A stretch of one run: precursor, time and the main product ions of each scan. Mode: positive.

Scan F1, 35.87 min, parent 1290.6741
554.4180	345
725.1558	740
816.1733	214
836.5081	566
857.4264	653
961.2257	639
1092.6117	282
1104.9941	656
1192.1727	503
1234.5610	143
1244.4838	892
1255.5851	570
1258.6307	306
1263.0161	474
1263.7710	127
1272.4288	999

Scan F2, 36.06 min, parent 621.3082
215.0707	39
241.1503	73
271.1768	135
279.0464	57
335.1610	174
433.1982	101
453.2120	40
509.2058	401
565.2321	999
565.8625	38
621.3157	508

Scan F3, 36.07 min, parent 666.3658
215.1427	32
223.0514	44
271.2052	81
279.1141	90
335.1761	108
433.1528	63
453.1215	83
509.1848	409
565.2466	130
621.3097	999

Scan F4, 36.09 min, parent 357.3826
115.0002	498
133.0190	158
137.1066	174
153.1441	37
189.1860	29
191.1657	73
197.0060	75
199.1636	74
245.2817	801
255.1166	123
266.9592	126
269.2621	72
270.1013	170
287.2786	40
296.9017	50
298.0636	92
299.1984	37
299.9781	41
312.1465	124
339.3552	277
354.0109	39
357.3815	999

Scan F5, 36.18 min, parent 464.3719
208.0486	46
211.0842	33
267.2129	36
322.3025	73
323.2886	232
363.3788	63
380.2882	64
381.3706	212
419.3007	311
446.3406	553
447.3428	999
448.4953	89

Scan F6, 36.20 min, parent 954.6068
390.2970	225
643.2577	590
645.2913	149
677.1621	167
682.8413	241
693.3647	232
771.3604	160
787.6909	177
814.5648	122
818.5231	146
834.6421	999
849.2776	183
867.2708	329
868.0325	171
869.4595	913
898.4551	814
918.8627	155
921.0547	113
926.6663	163
936.4718	532
937.6156	158
940.7144	133

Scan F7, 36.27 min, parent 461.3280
205.9727	67
208.0162	81
322.2847	357
360.2567	74
378.2849	261
443.3218	708
444.3182	999
445.2982	94
461.3324	562

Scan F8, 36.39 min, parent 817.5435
219.1581	43
576.3181	550
632.3311	999
687.7761	61
688.4913	180
799.6410	58

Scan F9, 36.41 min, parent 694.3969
165.1628	104
226.1059	75
353.2694	330
354.2023	999
361.1285	286
374.2666	119
412.4141	73
450.2693	208
508.4164	146
582.7194	550
637.3776	232
638.4020	886
650.6937	231
659.2947	492
669.0867	201
676.6951	217

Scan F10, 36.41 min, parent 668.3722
215.1429	38
216.1460	34
223.0515	136
224.0549	107
225.0571	35
271.2052	42
272.2086	62
279.1138	104
280.1175	114
281.1199	47
336.1805	37
433.1523	53
434.1567	134
435.1589	135
454.1252	126
455.1279	133
509.1859	34
510.1875	204
511.1904	335
567.2524	43
622.3132	128
623.3154	999

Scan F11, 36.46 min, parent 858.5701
110.0208	57
120.9657	174
184.0727	190
207.9976	999
505.8481	34
547.6937	30
651.5365	172
673.5156	362
771.4891	91
812.2836	31

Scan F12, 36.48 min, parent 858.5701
207.9361	87
651.5902	161
673.6102	999
674.6816	33
691.6431	44
760.7460	153
771.5620	626
772.5499	51
799.7281	35
840.5319	46

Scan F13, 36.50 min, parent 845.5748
219.1586	155
576.2345	999
632.3834	501
633.4092	41
660.6650	108
688.4908	39
786.5875	149
802.5725	71
827.6376	108

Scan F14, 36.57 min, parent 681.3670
247.0848	388
256.2957	545
262.2846	289
295.3645	395
310.7599	794
312.3315	359
441.2164	694
465.3602	411
500.6026	210
501.5879	431
533.5326	340
544.9293	586
548.1089	343
561.9372	706
565.6884	832
582.5590	805
591.3873	422
605.6897	456
621.5410	999
625.2967	503
638.1791	295
663.3763	338

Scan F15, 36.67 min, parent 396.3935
101.0596	36
109.1010	52
128.9533	73
141.0689	36
147.0212	45
159.0798	136
175.0142	37
183.0203	41
205.0406	36
211.0516	37
223.0514	999
239.0486	34
241.0618	360

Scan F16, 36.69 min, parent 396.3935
185.0153	48
193.2362	61
205.2372	166
223.1191	407
241.0432	493
261.0347	47
284.2643	84
309.2380	201
311.0363	384
312.0138	172
325.1335	140
331.3882	47
336.2505	179
337.1159	113
354.2841	96
361.3715	123
378.1944	999
379.2483	203

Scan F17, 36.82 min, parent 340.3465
213.2700	31
241.2250	50
284.2731	34
303.3714	30
305.2946	507
322.3381	46
323.3195	999

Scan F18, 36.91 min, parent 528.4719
311.3303	105
328.2541	118
340.2126	115
353.3758	101
367.3310	96
393.0659	142
393.8085	93
429.3874	111
443.2994	295
454.4249	194
465.4708	482
468.4578	199
470.4148	484
483.5695	650
493.0415	182
493.7009	89
496.5176	140
510.3846	664
511.4176	999
512.4669	166
520.2621	116
528.4747	819

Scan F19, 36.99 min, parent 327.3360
95.0854	47
98.9841	999
153.0698	173
164.9199	72
171.0800	42
174.9919	118
215.0697	57
228.0944	40
229.1000	66
233.0359	336
234.0385	97
251.0457	140

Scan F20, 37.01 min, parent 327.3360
133.0638	38
173.1000	34
174.9773	121
222.1148	36
243.2978	38
250.9388	999
252.1115	54
267.1642	111
281.3173	249
282.3541	63
283.0450	62
309.3053	307
310.3870	69

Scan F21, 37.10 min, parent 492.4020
270.2608	883
270.9214	98
429.4305	64
435.0688	47
447.3916	999
456.4503	36
474.3571	301
475.3348	43

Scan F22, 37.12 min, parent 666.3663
215.1428	37
223.0515	46
271.2052	77
279.1140	95
335.1762	107
433.1531	58
453.1218	87
509.1848	414
565.2467	125
621.3098	999

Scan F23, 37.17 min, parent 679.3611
185.2392	300
219.0329	208
228.8995	150
337.9387	157
359.4259	290
367.2691	154
510.3870	376
511.3733	335
544.0950	540
577.3636	328
592.2416	279
597.0402	260
604.0354	294
621.5624	395
632.6841	146
633.6462	295
636.4705	270
643.5535	333
644.4576	162
660.7479	425
661.9492	999
662.5778	775

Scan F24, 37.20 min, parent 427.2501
111.0300	34
128.9676	105
178.9266	398
194.8831	41
247.0125	545
261.0049	585
262.9812	39
269.1081	999
279.0147	32
287.1829	248
329.0770	642
345.1703	44
347.1763	38
409.0965	44
411.2704	34
427.2479	614

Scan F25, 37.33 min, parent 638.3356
105.0485	33
133.1321	36
147.0758	31
198.2136	34
233.1540	48
234.1592	43
357.3904	35
375.1158	36
376.1168	42
393.0852	117
394.0837	76
431.1765	212
432.1801	376
453.8619	30
471.4165	37
498.5244	31
525.1784	110
526.1817	300
581.2392	108
582.2442	999
617.4722	36

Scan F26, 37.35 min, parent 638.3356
431.7187	35
432.4084	36
581.2436	219
582.3365	999
583.1329	44
621.3835	30

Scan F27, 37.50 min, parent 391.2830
113.1025	151
141.1675	55
149.0773	394
150.0230	37
166.9721	71
184.0453	79
191.1036	126
233.1111	96
235.2144	73
251.3152	42
261.2125	383
271.1110	37
277.2503	91
279.1673	999
285.1159	49
304.8182	96
315.3659	61
331.1532	111
333.1993	125
347.0799	56
363.3782	33
373.3224	792

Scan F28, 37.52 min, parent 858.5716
207.9958	72
509.1890	154
651.6161	169
673.5621	999
760.5521	182
771.6061	602
772.5623	57
799.6636	35
840.5925	31

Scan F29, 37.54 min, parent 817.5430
371.1776	86
411.4880	101
457.1513	660
466.1969	89
467.4421	77
481.3640	999
519.5936	172
632.6987	249
653.5603	76
659.3687	150
673.9509	124
677.5974	81
730.4573	314
742.0693	69
743.5819	73
754.5419	87
759.9313	75
772.5413	131
774.4429	79
782.7614	125
799.6808	290
800.4296	183

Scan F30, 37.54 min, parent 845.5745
163.1115	346
179.1071	77
184.0735	58
219.1740	999
346.1755	99
364.1876	124
452.2216	44
662.4836	38
740.3611	40

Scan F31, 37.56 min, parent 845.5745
219.1957	94
470.2457	132
526.3109	113
576.3400	32
632.4504	198
688.4321	999
744.4563	101
786.5372	52
802.4126	56
827.7501	35

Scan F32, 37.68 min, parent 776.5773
184.0035	135
184.8602	35
548.3690	33
573.3868	32
608.4172	31
631.2610	37
678.9884	83
758.6021	999
759.2791	61
776.5811	275

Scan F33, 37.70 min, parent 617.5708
297.1831	166
307.0119	132
311.0345	101
334.3396	136
335.2253	234
350.8865	136
427.3344	151
445.3454	333
470.2198	135
471.4133	254
483.2626	167
509.3714	303
512.6929	146
529.7482	89
530.3680	111
531.8847	279
557.6006	441
559.5527	999
561.0491	262
574.3850	130
582.5640	96
599.4717	97

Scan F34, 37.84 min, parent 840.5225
208.0090	69
341.3099	115
464.4029	61
465.5085	63
498.2320	81
588.4535	183
606.4003	367
622.3854	116
633.8303	150
655.6439	667
663.5626	111
681.6562	188
699.7416	154
742.6858	108
753.6006	150
755.4886	72
761.7186	80
779.5869	130
795.5522	57
797.6190	63
804.6274	169
822.6627	999

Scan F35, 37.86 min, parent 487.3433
206.1131	31
208.0692	78
292.2645	38
348.3019	260
386.2997	65
404.2451	180
442.3723	31
469.3404	724
470.3117	999
471.4156	98

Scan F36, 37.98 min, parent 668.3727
223.0507	33
271.2044	33
272.2084	43
279.1144	56
280.1179	48
335.1757	37
336.1816	55
337.1824	38
434.1569	42
454.1294	41
455.1248	43
510.1867	173
511.1905	309
566.2512	40
567.2529	112
622.3119	116
623.3148	999

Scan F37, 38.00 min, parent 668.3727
622.3920	180
623.3497	999
623.9639	44
650.6741	39

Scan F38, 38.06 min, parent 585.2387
211.1559	238
340.0340	135
521.5296	38
566.6940	40
568.1623	999

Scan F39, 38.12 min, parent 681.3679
199.2154	267
200.2556	159
307.2641	165
375.2432	426
415.2645	181
416.3247	185
434.4431	157
441.3301	333
448.4461	165
495.3431	372
545.0123	214
550.4614	181
561.5853	644
583.5876	999
593.9719	494
622.5941	242
623.3261	269
625.4155	576
645.7239	357
662.7206	164
663.5414	690
664.4214	420

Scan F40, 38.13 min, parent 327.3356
98.9840	999
105.0320	52
109.1011	63
123.1156	83
153.0694	245
164.9204	74
174.9915	138
215.0685	103
229.0989	113
233.0361	354
251.0466	138
308.1321	49

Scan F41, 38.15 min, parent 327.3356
93.0715	47
109.1038	37
133.1189	55
159.1747	39
161.1369	32
167.1631	30
174.9803	121
197.1743	39
221.2559	43
239.1222	49
245.0752	41
250.9810	999
253.2989	95
266.9931	61
268.2358	126
269.2123	45
281.3263	185
282.2101	51
285.2350	34
309.2737	175
310.3165	151
311.2277	34

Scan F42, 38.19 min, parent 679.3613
191.0746	75
223.2059	75
228.1822	69
245.0965	97
324.1714	93
335.1507	67
381.0847	71
385.3488	155
515.0320	81
525.5235	90
548.4789	117
549.3758	102
577.6678	130
584.5599	89
593.8482	128
619.7781	217
634.3189	148
635.0157	110
645.7499	333
661.4779	999
662.4967	398
670.2069	148

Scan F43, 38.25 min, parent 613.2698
174.1444	701
356.0446	387
358.3054	201
449.4645	451
476.3694	281
477.0313	273
478.0216	297
504.2486	207
513.3115	727
567.5007	217
580.2800	366
595.5812	999

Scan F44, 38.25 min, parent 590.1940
94.9541	67
133.0860	125
134.9773	67
189.1758	56
247.2050	73
275.8157	62
277.7812	58
291.2307	78
347.9349	59
358.1460	58
536.4050	55
590.1941	999

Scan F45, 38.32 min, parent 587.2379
211.1072	163
212.2505	68
213.2646	34
340.0696	57
341.0093	32
342.1538	81
567.6421	34
569.2904	450
570.2477	999

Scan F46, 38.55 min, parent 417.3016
170.0345	125
206.0227	280
212.2436	32
278.2393	32
334.2247	579
400.3177	999

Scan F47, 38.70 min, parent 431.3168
170.0926	101
206.0209	237
209.0069	45
226.2815	52
228.2681	38
292.3159	41
318.9961	244
320.9177	500
348.2588	527
414.2845	999

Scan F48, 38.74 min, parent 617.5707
293.2146	94
297.2940	86
304.0677	103
327.2360	80
341.3837	163
353.1670	82
364.2856	83
412.2592	79
519.5740	177
521.3849	123
529.0873	77
533.3330	88
534.5332	79
536.3840	124
556.1044	76
557.3442	111
559.6120	999
561.1857	99
573.3138	131
583.4349	100
585.3650	113
599.5911	102

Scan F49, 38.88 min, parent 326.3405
153.0696	11
233.0357	16
251.0477	5
326.3410	999

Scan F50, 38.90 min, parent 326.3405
111.0784	73
124.1271	37
137.0155	56
183.1530	59
193.1915	42
196.1309	37
209.0861	40
212.9699	36
222.9444	48
238.1731	87
241.0425	102
250.9925	96
266.2053	168
267.2518	379
268.1606	59
280.1760	47
281.2853	130
290.1136	40
291.2848	384
292.3049	104
308.3035	680
309.2789	999

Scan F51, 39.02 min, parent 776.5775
184.0453	499
392.3253	38
678.6733	85
758.6385	999

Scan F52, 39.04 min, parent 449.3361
155.1137	103
167.1475	66
199.0603	86
233.9325	110
237.2451	70
291.3445	104
293.3553	79
312.9879	60
322.6576	134
341.2518	74
362.1705	76
367.1379	134
377.4449	250
379.4342	79
386.4338	87
393.3709	233
399.2946	155
404.2166	248
405.3000	152
415.2255	68
431.2863	999
432.2759	371

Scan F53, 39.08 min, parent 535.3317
367.1447	151
423.2073	999
479.2698	171

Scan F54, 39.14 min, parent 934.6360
527.3633	113
583.5139	65
630.3172	62
637.4478	91
675.2178	42
693.3711	363
731.4282	168
749.3135	999
749.9926	83
787.5503	157
789.3334	47
805.4789	270
815.6029	53
843.5018	168
847.6482	115
848.8530	79
859.6633	45
861.5063	156
899.7283	132
916.5699	127
917.4957	80
922.5287	44

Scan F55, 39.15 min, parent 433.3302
98.9841	999
208.9526	90
210.9498	135
350.2410	37
416.2896	46

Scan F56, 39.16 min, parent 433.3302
141.1390	31
208.9192	59
210.8791	98
275.2291	44
289.1760	42
293.2719	39
307.2411	32
318.9261	125
320.8928	999
321.9127	34
322.8573	796
323.8924	55
350.3327	53
377.2214	32
415.3601	33
416.2549	103

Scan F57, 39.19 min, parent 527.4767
281.1356	77
294.9758	69
305.2708	65
337.1048	91
343.2284	86
353.2028	71
365.2448	111
367.2840	66
383.2735	120
386.3860	278
398.4354	70
443.0307	82
445.3013	57
464.4608	134
471.3507	84
480.1647	73
482.4906	824
483.2874	125
509.3934	999
510.4623	380
511.1071	100
519.0447	278

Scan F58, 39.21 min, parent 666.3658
215.1427	36
223.0513	44
271.2052	73
279.1142	87
335.1766	103
433.1528	60
453.1214	87
509.1849	404
565.2469	129
621.3097	999

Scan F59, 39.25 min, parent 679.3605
177.1068	164
341.3346	305
399.4026	120
415.4221	168
465.3656	140
526.2584	124
529.6923	232
543.0909	204
547.3680	176
549.4241	190
577.3434	126
591.4999	145
593.5831	124
597.5507	197
607.2049	153
617.6180	161
619.4054	320
621.3557	278
623.4557	364
649.5759	285
661.2845	999
662.5610	166

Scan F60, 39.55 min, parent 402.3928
95.9327	167
109.1015	224
118.0416	981
126.9898	166
128.9538	237
135.0390	419
142.1576	232
283.2623	999
294.7746	238
366.3169	253
384.3298	688
386.7544	169

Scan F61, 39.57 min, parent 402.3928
108.9665	52
135.0122	86
149.1243	71
165.1689	56
215.1932	103
258.2700	64
274.2727	53
283.3142	302
296.0245	69
302.1044	75
317.0582	53
321.2800	45
326.4054	93
330.1357	62
339.2751	215
344.2855	116
357.1165	257
358.2448	86
366.2868	203
367.1530	57
384.4038	999
385.1487	311

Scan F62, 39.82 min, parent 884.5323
624.6406	165
697.6627	93
698.5929	139
699.6814	999
700.7072	37
797.5619	448
798.5420	39
799.5245	31
866.5972	54

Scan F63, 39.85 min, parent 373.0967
95.0850	32
111.0440	46
149.0440	33
169.0859	37
187.0961	118
268.9935	46
270.9741	39
285.0087	234
286.0092	196
287.0060	999
301.0594	60
357.0664	796

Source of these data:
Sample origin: Mus musculus
Mass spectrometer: LTQ Orbitrap Velos
Study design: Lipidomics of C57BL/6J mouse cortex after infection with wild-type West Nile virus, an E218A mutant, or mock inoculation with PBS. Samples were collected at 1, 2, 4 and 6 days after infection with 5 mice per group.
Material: brain cortex
Treatment: mock (PBS)
Method: LC-MS/MS lipidomics, positive mode, C18 150 mm
Time: 1 days
Extract: MPLEx chloroform/methanol, lipid phase
Strain: C57BL/6J
Dataset: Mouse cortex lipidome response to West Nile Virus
